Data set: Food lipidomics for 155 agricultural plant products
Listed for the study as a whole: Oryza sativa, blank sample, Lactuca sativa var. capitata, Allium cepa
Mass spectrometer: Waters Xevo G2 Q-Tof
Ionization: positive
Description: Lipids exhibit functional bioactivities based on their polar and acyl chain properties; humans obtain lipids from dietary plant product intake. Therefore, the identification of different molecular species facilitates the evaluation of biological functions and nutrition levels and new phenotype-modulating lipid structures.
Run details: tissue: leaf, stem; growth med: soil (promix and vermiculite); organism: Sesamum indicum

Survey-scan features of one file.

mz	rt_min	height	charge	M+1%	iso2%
997.8838	9.24	5.7e2	-	-	-
780.5243	9.24	4.4e2	-	-	-
852.7908	9.25	1.3e3	1	65	-
1568.4821	9.25	8.3e2	-	-	-
1569.4439	9.25	5.7e2	-	-	-
171.1500	9.25	5.6e2	-	-	-
118.0913	9.25	5.1e2	-	-	-
183.1523	9.25	3.9e2	-	-	-
682.6502	9.25	3.8e2	-	-	-
593.6237	9.25	3.6e2	-	-	-
1019.8631	9.25	4.1e2	-	-	-
199.1701	9.25	4.1e2	-	-	-
338.3415	9.25	3.8e2	-	-	-
1035.8747	9.26	5.2e2	-	-	-
714.4912	9.26	6.9e2	-	-	-
279.1592	9.26	4.8e2	-	-	-
171.1529	9.26	3.4e2	-	-	-
155.1186	9.26	3.2e2	-	-	-
1292.3712	9.26	3.1e2	-	-	-
966.8488	9.26	9.5e2	-	-	-
864.8083	9.26	4.0e2	-	-	-
1033.8622	9.27	1.1e3	-	-	-
748.6004	9.27	5.6e2	1	28	-
756.5471	9.27	5.4e2	-	-	-
301.2188	9.27	4.1e2	-	-	-
890.0262	9.27	3.5e2	-	-	-
917.8398	9.27	3.1e2	-	-	-
852.8029	9.27	1.5e3	-	-	-
681.6482	9.27	4.6e2	-	-	-
1081.6986	9.27	3.1e2	-	-	-
680.6140	9.28	6.7e2	-	-	-
758.5661	9.28	5.8e2	-	-	-
190.9614	9.28	5.2e2	-	-	-
694.6372	9.28	4.0e2	-	-	-
942.8627	9.28	3.9e2	-	-	-
886.5517	9.28	3.5e2	-	-	-
893.8193	9.28	3.0e2	-	-	-
747.5943	9.28	7.1e2	-	-	-
171.1456	9.28	5.7e2	-	-	-
996.8944	9.28	3.5e2	-	-	-
893.5451	9.29	5.2e2	-	-	-
125.1091	9.29	4.5e2	-	-	-
427.3775	9.29	4.3e2	-	-	-
167.0415	9.29	3.7e2	-	-	-
391.2832	9.29	1.3e3	-	-	-
149.9334	9.29	8.5e2	-	-	-
693.6314	9.29	6.9e2	-	-	-
782.5667	9.29	4.4e2	-	-	-
956.8574	9.30	9.4e2	-	-	-
1568.4510	9.30	7.9e2	-	-	-
906.8422	9.30	4.7e2	-	-	-
1018.8568	9.30	4.1e2	-	-	-
920.8447	9.30	3.9e2	-	-	-
536.4321	9.30	6.6e2	-	-	-
1036.8805	9.30	4.2e2	-	-	-
129.1051	9.30	3.0e2	-	-	-
995.8598	9.30	1.0e3	-	-	-
190.9591	9.30	6.5e2	-	-	-
1023.8764	9.30	3.9e2	-	-	-
392.2919	9.30	3.5e2	-	-	-
1020.8576	9.31	4.6e2	-	-	-
114.0928	9.31	4.2e2	-	-	-
1052.8992	9.31	3.9e2	-	-	-
957.8615	9.31	3.7e2	-	-	-
137.1080	9.31	2.9e2	-	-	-
690.5057	9.31	5.3e2	-	-	-
907.8344	9.31	4.2e2	-	-	-
919.8346	9.31	3.0e2	-	-	-
872.5696	9.32	1.3e3	1	24	-
410.3906	9.32	1.0e3	-	-	-
1033.8469	9.32	9.0e2	-	-	-
610.6489	9.32	6.7e2	-	-	-
1569.4711	9.32	5.0e2	-	-	-
430.3790	9.32	4.8e2	-	-	-
1174.9692	9.32	3.6e2	-	-	-
636.6551	9.32	8.6e2	-	-	-
692.6190	9.32	8.3e2	-	-	-
1175.9956	9.32	4.9e2	-	-	-
680.6298	9.32	3.7e2	-	-	-
129.1026	9.32	3.6e2	-	-	-
1143.2283	9.32	3.5e2	-	-	-
636.6674	9.33	8.5e2	-	-	-
890.5562	9.33	7.4e2	-	-	-
995.8762	9.33	5.4e2	-	-	-
183.1521	9.33	4.5e2	-	-	-
713.9680	9.33	4.5e2	-	-	-
880.8157	9.33	9.6e2	-	-	-
217.1932	9.33	7.0e2	-	-	-
619.6414	9.33	5.9e2	-	-	-
1568.4688	9.34	1.1e3	-	-	-
1033.8867	9.34	6.1e2	1	52	72
338.3405	9.34	5.6e2	-	-	-
853.7845	9.34	3.6e2	-	-	-
1020.8975	9.34	3.0e2	-	-	-
916.8141	9.34	1.2e3	-	-	-
395.3675	9.34	6.6e2	-	-	-
191.1840	9.34	5.7e2	-	-	-
856.8039	9.34	3.2e2	-	-	-
747.6033	9.34	3.0e2	-	-	-
1567.4473	9.35	7.2e2	-	-	-
217.1965	9.35	5.2e2	-	-	-
873.5949	9.35	3.6e2	-	-	-
864.7914	9.35	3.5e2	-	-	-
410.3838	9.35	1.0e3	-	-	-
916.8370	9.35	9.5e2	-	-	-
111.0929	9.35	7.4e2	-	-	-
756.5479	9.35	5.7e2	-	-	-
427.3734	9.35	4.1e2	-	-	-
392.2888	9.35	3.6e2	-	-	-
918.8285	9.35	3.2e2	-	-	-
682.6365	9.36	4.1e2	-	-	-
209.0789	9.36	3.3e2	-	-	-
619.6305	9.36	4.1e2	-	-	-
946.8383	9.36	3.2e2	-	-	-
862.7965	9.36	3.1e2	-	-	-
942.8528	9.37	1.0e3	1	85	-
917.8327	9.37	8.2e2	-	-	-
1567.4153	9.37	7.4e2	-	-	-
907.8299	9.37	5.2e2	-	-	-
535.4322	9.37	4.1e2	-	-	-
205.1958	9.37	3.4e2	-	-	-
155.1216	9.37	3.3e2	-	-	-
945.8585	9.38	5.3e2	-	-	-
932.8617	9.38	4.0e2	-	-	-
920.8552	9.38	3.2e2	-	-	-
191.1861	9.38	3.0e2	-	-	-
170.1313	9.38	9.7e2	-	-	-
909.6453	9.38	9.1e2	-	-	-
824.7549	9.38	4.6e2	-	-	-
1019.8668	9.38	3.4e2	-	-	-
158.1575	9.38	2.9e2	-	-	-
694.6575	9.38	1.2e3	-	-	-
1233.1038	9.38	3.8e2	-	-	-
847.8108	9.38	3.5e2	-	-	-
931.8461	9.39	1.2e3	-	-	-
847.7909	9.39	4.7e2	-	-	-
873.5750	9.39	4.3e2	-	-	-
167.0365	9.39	4.1e2	-	-	-
930.8383	9.39	1.2e3	-	-	-
695.6445	9.39	1.0e3	-	-	-
1568.4363	9.39	6.8e2	-	-	-
908.6429	9.39	6.0e2	-	-	-
327.3008	9.39	4.9e2	-	-	-
859.7628	9.39	4.3e2	-	-	-
171.1365	9.39	3.3e2	-	-	-
151.1264	9.39	3.1e2	-	-	-
906.8335	9.40	9.1e2	-	-	-
907.6491	9.40	6.3e2	-	-	-
1233.1582	9.40	5.8e2	-	-	-
1232.1554	9.40	4.1e2	-	-	-
866.8163	9.40	3.0e2	-	-	-
695.6535	9.41	1.2e3	-	-	-
859.8040	9.41	1.0e3	-	-	-
932.8443	9.41	5.9e2	-	-	-
821.7832	9.41	4.2e2	-	-	-
944.8480	9.41	4.0e2	-	-	-
861.8281	9.41	7.2e2	-	-	-
1569.4943	9.41	4.7e2	-	-	-
391.2845	9.42	1.2e3	-	-	-
562.5341	9.42	8.5e2	-	-	-
696.6582	9.43	3.9e2	-	-	-
907.8613	9.43	3.3e2	-	-	-
149.9338	9.43	7.2e2	-	-	-
129.1029	9.43	5.1e2	-	-	-
757.5533	9.43	4.0e2	-	-	-
971.8784	9.43	2.9e2	1	87	-
1175.9950	9.43	5.6e2	-	-	-
846.7877	9.43	4.2e2	-	-	-
872.5352	9.43	3.8e2	-	-	-
866.8278	9.43	3.1e2	-	-	-
846.8042	9.44	9.4e2	-	-	-
190.9590	9.44	4.9e2	-	-	-
183.1508	9.44	4.5e2	-	-	-
1174.9896	9.44	4.2e2	-	-	-
562.5237	9.44	7.8e2	-	-	-
170.1258	9.44	7.5e2	-	-	-
301.2165	9.44	4.1e2	-	-	-
714.4992	9.44	3.0e2	-	-	-
975.8682	9.45	4.7e2	-	-	-
535.4275	9.45	4.7e2	-	-	-
151.1240	9.45	3.5e2	-	-	-
139.1241	9.45	3.3e2	-	-	-
427.3808	9.45	4.6e2	-	-	-
391.2832	9.46	1.1e3	1	26	-
980.8470	9.46	6.1e2	-	-	-
982.8516	9.46	3.0e2	-	-	-
171.1442	9.47	3.0e2	-	-	-
149.9353	9.47	6.5e2	-	-	-
932.8455	9.47	6.1e2	-	-	-
971.8649	9.47	4.4e2	-	-	-
1569.4047	9.47	4.3e2	-	-	-
780.5484	9.47	3.5e2	-	-	-
972.9097	9.47	3.4e2	-	-	-
992.8435	9.47	5.2e2	-	-	-
932.8654	9.47	4.0e2	-	-	-
981.8735	9.48	4.4e2	-	-	-
1281.2923	9.48	3.3e2	-	-	-
170.1339	9.48	1.2e3	-	-	-
149.9324	9.48	7.5e2	-	-	-
1174.9772	9.48	4.5e2	-	-	-
